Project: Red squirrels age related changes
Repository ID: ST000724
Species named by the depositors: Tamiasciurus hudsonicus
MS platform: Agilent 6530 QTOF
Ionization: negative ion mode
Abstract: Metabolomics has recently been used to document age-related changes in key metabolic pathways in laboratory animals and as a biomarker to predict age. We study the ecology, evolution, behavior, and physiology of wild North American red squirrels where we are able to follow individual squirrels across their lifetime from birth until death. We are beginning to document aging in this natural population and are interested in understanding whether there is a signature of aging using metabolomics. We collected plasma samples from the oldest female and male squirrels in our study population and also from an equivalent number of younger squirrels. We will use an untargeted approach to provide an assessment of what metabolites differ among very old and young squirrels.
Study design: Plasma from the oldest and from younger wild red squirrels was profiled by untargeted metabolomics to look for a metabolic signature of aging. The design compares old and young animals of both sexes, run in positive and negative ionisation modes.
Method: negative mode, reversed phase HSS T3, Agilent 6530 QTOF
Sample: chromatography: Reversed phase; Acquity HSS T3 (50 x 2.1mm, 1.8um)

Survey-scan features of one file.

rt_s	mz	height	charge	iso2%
1214	162.839	3.8e3	-	-
1214	679.202	3.5e3	-	-
1214	938.359	3.0e3	1	-
1214	617.273	2.9e3	-	-
1214	657.199	2.8e3	-	-
1214	450.093	2.7e3	-	-
1214	110.976	2.2e3	-	-
1214	976.346	2.1e3	1	53
1214	657.279	1.7e3	-	-
1214	581.290	1.5e3	-	-
1215	197.808	5.3e3	-	-
1215	134.893	3.8e3	-	-
1215	692.189	1.9e3	-	-
1215	421.032	1.5e3	-	-
1215	448.016	8.9e3	-	-
1215	450.014	6.0e3	-	-
1215	195.813	4.4e3	-	-
1215	160.842	3.8e3	-	-
1215	589.375	3.8e3	1	-
1215	444.061	1.5e3	-	-
1216	394.050	1.9e3	-	-
1216	734.172	1.7e3	-	-
1216	415.023	1.5e3	-	-
1216	207.837	3.9e3	-	-
1216	205.839	3.5e3	-	-
1216	422.022	3.4e3	-	-
1216	431.081	3.1e3	-	-
1216	417.058	3.0e3	-	-
1216	637.235	2.9e3	-	-
1216	193.857	2.8e3	-	-
1216	191.860	2.6e3	-	-
1216	153.868	2.3e3	-	-
1217	497.998	1.0e4	1	77
1217	257.819	6.5e3	-	-
1217	255.822	6.1e3	-	-
1217	635.242	5.8e3	-	-
1217	935.372	3.6e3	1	44
1217	740.172	2.2e3	1	57
1217	259.816	2.1e3	-	-
1217	501.995	1.9e3	-	-
